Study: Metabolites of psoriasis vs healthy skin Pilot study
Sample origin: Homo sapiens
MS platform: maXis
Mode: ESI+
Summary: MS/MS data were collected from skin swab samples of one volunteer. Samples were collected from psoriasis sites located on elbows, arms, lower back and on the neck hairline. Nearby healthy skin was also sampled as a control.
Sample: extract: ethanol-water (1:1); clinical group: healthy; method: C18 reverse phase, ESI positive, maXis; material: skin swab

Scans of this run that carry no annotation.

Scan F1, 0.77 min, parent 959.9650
293.0908 / 2708
315.0687 / 3608
351.3581 / 677
418.8456 / 3533
471.1419 / 2482
531.9101 / 2180
560.3159 / 1578
707.5569 / 4285
734.0228 / 3909
741.2523 / 451
781.8729 / 2932
802.0685 / 3760
837.9645 / 3608
839.6918 / 1428
881.2847 / 1880
913.2127 / 3684
931.2452 / 3083
959.9714 / 10000

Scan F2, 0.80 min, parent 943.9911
430.8961 / 1098
443.1974 / 1686
541.2899 / 1372
603.7207 / 1216
626.7121 / 941
629.0933 / 1490
660.6373 / 1412
686.8126 / 2079
703.0317 / 863
749.0170 / 1412
756.1393 / 667
756.2049 / 314
770.9266 / 1216
776.7886 / 1765
807.6964 / 1490
824.3007 / 1843
853.3177 / 745
864.0246 / 863
877.8348 / 1372
881.8859 / 784
896.7958 / 1412
914.7985 / 1530
922.5834 / 1216
943.9882 / 10000

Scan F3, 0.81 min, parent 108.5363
98.5101 / 10000
98.8129 / 1083
106.5182 / 5332

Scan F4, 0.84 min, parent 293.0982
114.0559 / 1257
130.1013 / 1871
131.0645 / 1345
132.0654 / 4443
133.0727 / 1959
151.1063 / 585
160.0609 / 7896
163.0054 / 1608
208.7785 / 1754
233.0938 / 2047
236.8297 / 1257
237.1051 / 1696
247.2206 / 234
247.3050 / 351
252.0671 / 1053
256.1168 / 1813
280.9698 / 2106
291.0622 / 818
291.2047 / 1375
293.1003 / 10000

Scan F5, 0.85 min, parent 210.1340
99.0838 / 5093
116.8863 / 10000
123.0832 / 2766
133.1025 / 3333
144.9583 / 3459
149.0585 / 3774
151.1112 / 3333
153.0578 / 3145
175.0948 / 3711
192.0648 / 2642
195.1212 / 3020
202.9711 / 2830

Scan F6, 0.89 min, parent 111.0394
88.0219 / 10000
97.0287 / 7310
111.0422 / 8589

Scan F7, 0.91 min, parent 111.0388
87.0036 / 9416
88.0236 / 10000
99.0127 / 10000
100.0279 / 3331

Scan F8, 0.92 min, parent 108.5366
90.9478 / 2168
97.5129 / 3401
98.5107 / 10000

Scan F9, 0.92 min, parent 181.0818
83.0517 / 2198
97.9708 / 2759
98.9572 / 2328
100.9346 / 2413
116.9980 / 2974
119.0519 / 2544
129.9766 / 1422
140.9556 / 2715
141.0571 / 2328
147.1155 / 1552
156.1375 / 5171
157.9711 / 2112
159.9697 / 10000
165.0928 / 2328
175.9850 / 2026
176.9806 / 2844
177.9817 / 2112

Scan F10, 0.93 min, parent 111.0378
79.0146 / 5498
87.0017 / 4810
88.0233 / 10000
91.0284 / 5342
97.0281 / 5039
99.0144 / 9009
100.0060 / 4275
100.0358 / 6108
105.0175 / 4121

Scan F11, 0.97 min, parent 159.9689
97.9669 / 3247
106.9391 / 3162
113.9624 / 3931
119.0649 / 5640
127.0290 / 5811
141.0877 / 4272
141.9557 / 10000
142.0931 / 4871
159.9695 / 8545

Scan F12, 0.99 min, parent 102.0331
79.0183 / 10000
84.9594 / 2046
88.0221 / 5454
97.0286 / 4319

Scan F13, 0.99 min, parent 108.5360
85.0015 / 2279
86.9999 / 3672
89.9619 / 5063
90.9481 / 10000
96.0091 / 6455
107.0235 / 8228

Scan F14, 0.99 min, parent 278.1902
133.9731 / 4404
155.0811 / 6055
159.0248 / 4036
176.9330 / 4954
191.0770 / 6147
218.0772 / 1835
224.1429 / 5415
233.1361 / 4221
237.0745 / 4863
239.0959 / 6147
278.1943 / 10000

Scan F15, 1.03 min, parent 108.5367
87.0045 / 8784
96.0110 / 10000
107.0235 / 9458

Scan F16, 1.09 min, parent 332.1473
106.0591 / 2551
107.0379 / 2218
149.0575 / 10000
149.1091 / 418
150.0604 / 2637
150.1012 / 1298
151.0916 / 670
156.1425 / 1381
158.9797 / 2092
191.2309 / 795
209.1232 / 2008
235.2201 / 670
257.1135 / 1841
262.0395 / 1882
266.8855 / 1046
286.0979 / 3096
286.1752 / 2260
286.9156 / 2051
313.1939 / 1758
317.2705 / 2510

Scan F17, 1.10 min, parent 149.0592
84.9630 / 6362
105.0297 / 1455
139.0573 / 1000
149.0605 / 10000

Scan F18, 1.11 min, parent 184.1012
84.9575 / 2030
96.0500 / 2330
97.9714 / 1992
113.9590 / 2444
114.9578 / 1954
121.0668 / 1578
125.0605 / 2406
131.9742 / 2294
132.9786 / 3083
139.0714 / 1954
141.9581 / 3008
141.9818 / 2142
143.9475 / 2068
148.9756 / 2106
153.9518 / 1578
155.0712 / 2556
156.1325 / 1616
159.9656 / 10000
159.9939 / 2180
160.9711 / 1692
161.9689 / 1616
164.8072 / 2180
165.0919 / 2218
167.1069 / 2142
173.0803 / 2632
177.9711 / 376
179.9763 / 1880

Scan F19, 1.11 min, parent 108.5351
87.0017 / 3113
97.5149 / 6426
98.5120 / 10000

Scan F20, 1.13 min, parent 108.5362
87.0055 / 3906
89.5062 / 2915
93.1287 / 573
97.5128 / 2915
98.5128 / 10000
101.2705 / 1094

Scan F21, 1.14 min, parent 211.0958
99.0423 / 4353
105.0367 / 6387
107.0853 / 4907
125.0628 / 5928
133.0887 / 3240
147.1156 / 5464
149.0608 / 3796
152.0535 / 6206
152.1222 / 7222
158.0162 / 5649
163.0384 / 2500
175.0974 / 2407
195.1259 / 10000

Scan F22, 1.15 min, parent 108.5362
86.0033 / 7227
87.0073 / 6626
96.0130 / 10000

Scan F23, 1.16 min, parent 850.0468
213.1151 / 4395
247.0955 / 3484
342.2286 / 1742
349.2592 / 2803
371.9749 / 3181
374.9869 / 3635
404.9384 / 3030
409.9503 / 4016
482.7765 / 3789
508.9228 / 2576
550.7894 / 2046
574.8548 / 2424
612.9089 / 454
674.2109 / 2803
675.9619 / 2727
677.1150 / 2803
807.9957 / 10000
809.0018 / 2273
810.0312 / 4243
835.9218 / 4470
847.9370 / 2727
850.0434 / 2576

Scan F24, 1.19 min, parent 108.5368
81.0672 / 7144
87.0036 / 8931
96.0045 / 10000
100.0677 / 5181
104.0156 / 8750

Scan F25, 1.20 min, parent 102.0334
88.0228 / 4426
99.5315 / 10000

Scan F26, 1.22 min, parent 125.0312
88.9540 / 10000

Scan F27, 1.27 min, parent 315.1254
95.0842 / 4160
149.0608 / 10000
197.0252 / 3999
216.0621 / 2720
218.8971 / 2400
247.0861 / 3440
252.1459 / 2720
259.2408 / 4561
267.1519 / 2400
288.0852 / 2881

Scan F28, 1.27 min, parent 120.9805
84.9612 / 3333
85.9646 / 2778
88.0228 / 10000
97.0306 / 4722
102.0341 / 4353

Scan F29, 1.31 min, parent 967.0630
236.9610 / 926
250.9097 / 3147
258.9558 / 3889
334.9745 / 3025
443.1591 / 3147
458.8978 / 2037
545.6561 / 3086
553.7368 / 1357
563.9675 / 2654
595.0422 / 3086
602.6312 / 370
678.9675 / 1543
693.8474 / 1729
743.9918 / 2532
789.9911 / 1914
916.7164 / 2469
922.0043 / 10000
922.1053 / 2161
923.0181 / 2346
925.0293 / 2098
927.8611 / 2469

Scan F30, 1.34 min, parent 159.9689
97.0638 / 3794
99.0422 / 4023
118.9391 / 1781
125.9848 / 2356
126.0428 / 2585
141.0892 / 5747
141.9618 / 2988
141.9865 / 2988
143.1067 / 3621
144.1097 / 2471
159.9693 / 10000

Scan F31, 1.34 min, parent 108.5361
98.5120 / 10000
100.0637 / 2031
106.0345 / 1953

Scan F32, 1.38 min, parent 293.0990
107.9737 / 2303
114.0516 / 2451
132.0682 / 3774
160.0596 / 10000
161.0644 / 2108
167.0812 / 2942
179.9497 / 1471
221.0434 / 2303
268.9582 / 2206
277.1837 / 294
293.0961 / 7500

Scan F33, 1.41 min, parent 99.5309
78.9953 / 7537
88.0227 / 4926
99.5334 / 10000

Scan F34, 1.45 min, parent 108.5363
86.5073 / 4858
87.0017 / 1715
97.5148 / 4001
98.5086 / 10000
99.5334 / 2644

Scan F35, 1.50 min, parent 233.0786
99.0421 / 5746
173.0775 / 4576
195.9160 / 4042
199.1037 / 5960
202.0515 / 8723
211.9440 / 4362
214.1231 / 4681
217.1035 / 10000

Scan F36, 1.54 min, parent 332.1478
105.0341 / 10000
149.0605 / 4067
149.1625 / 932
150.0648 / 4238
150.1498 / 1271
151.0378 / 3306
154.0455 / 1864
258.2751 / 508
295.1974 / 4238
314.9201 / 5425

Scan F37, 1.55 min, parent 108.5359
87.0073 / 7158
90.9469 / 976
97.5109 / 3823
98.5117 / 10000
101.2424 / 1138

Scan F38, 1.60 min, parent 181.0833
90.9469 / 2532
99.0897 / 3896
106.9433 / 2727
111.9700 / 3506
123.0406 / 4026
127.9853 / 3052
130.9712 / 3181
131.9787 / 3635
139.9853 / 3247
141.9570 / 10000
148.9804 / 3635
149.0605 / 4609
157.9736 / 3442
159.9659 / 6885
163.0459 / 3831
177.9817 / 1364
181.0851 / 6558

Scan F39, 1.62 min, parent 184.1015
90.9506 / 4073
97.9688 / 4789
99.0105 / 3359
99.0738 / 1144
113.9645 / 3429
115.9831 / 2643
116.0045 / 3429
123.0433 / 4145
132.9487 / 4216
140.9956 / 1572
141.9533 / 1429
141.9888 / 4002
142.9569 / 3644
143.9999 / 2001
155.0686 / 3500
159.9690 / 10000
160.0617 / 2072
160.9709 / 2858
163.0890 / 1000
165.0891 / 3287
167.1094 / 2287
177.9895 / 2287

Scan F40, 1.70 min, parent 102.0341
79.0175 / 4094
88.0223 / 10000
91.0284 / 2954
99.9861 / 725

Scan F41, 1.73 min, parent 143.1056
88.0245 / 6577
95.0221 / 3772
102.0320 / 5703
107.0810 / 2456
118.9672 / 5439
125.0972 / 4473
125.9892 / 4736
126.0918 / 4736
143.1064 / 10000

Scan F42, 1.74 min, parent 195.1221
99.0778 / 3826
136.0774 / 10000
168.1054 / 4260
172.9573 / 3740
176.9831 / 4783
182.9944 / 3999
183.0670 / 5654
195.1210 / 6436

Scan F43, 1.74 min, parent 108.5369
86.0088 / 8569
96.0090 / 6665
98.0160 / 10000
98.9334 / 8252

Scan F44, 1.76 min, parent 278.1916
84.0802 / 4380
104.0074 / 4575
127.0424 / 2549
149.0240 / 3269
182.9138 / 3660
191.1015 / 2681
203.1125 / 3398
204.0685 / 3726
205.0864 / 2681
207.0955 / 2744
225.2065 / 3987
233.1347 / 3987
233.2696 / 1503
234.1327 / 3071
261.1775 / 3071
278.1888 / 10000

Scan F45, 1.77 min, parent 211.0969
105.0308 / 3547
117.0926 / 3096
123.1161 / 1871
136.0055 / 2517
137.9600 / 3354
149.0571 / 3420
175.0972 / 1613
177.1132 / 3162
183.1505 / 774
192.9058 / 2903
195.1186 / 5098
195.1377 / 3677
207.1470 / 3872
207.9145 / 1226
211.0944 / 10000

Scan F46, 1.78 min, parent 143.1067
78.9493 / 2578
83.0208 / 2683
84.0419 / 2527
84.9593 / 2791
86.0697 / 3525
100.0319 / 4263
107.0851 / 2578
111.0378 / 3369
125.0969 / 10000
143.1091 / 6104

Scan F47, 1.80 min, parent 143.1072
111.0421 / 4849
125.0958 / 4092
143.1096 / 10000

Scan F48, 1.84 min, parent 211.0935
95.0453 / 6416
105.0329 / 5918
123.0808 / 4084
133.0656 / 3750
144.0094 / 4084
149.0635 / 10000
150.0620 / 3501
164.9270 / 5249
166.0830 / 1750
167.0682 / 3083
175.0603 / 3999
177.1100 / 4333
193.1433 / 4250
194.9765 / 3416
195.1293 / 4751

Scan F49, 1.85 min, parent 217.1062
85.0252 / 2000
86.9553 / 2751
119.9079 / 2500
135.0797 / 6625
144.0785 / 7874
155.0651 / 10000
155.1304 / 7999
181.0873 / 4000
183.1039 / 4501
183.1261 / 4624
184.1066 / 5873
191.0162 / 7252
195.0570 / 6249
201.1199 / 5627

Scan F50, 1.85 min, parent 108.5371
82.9972 / 3713
97.5128 / 2229
98.5127 / 10000

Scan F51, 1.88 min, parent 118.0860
91.0644 / 5034
100.9905 / 4197
118.0867 / 10000
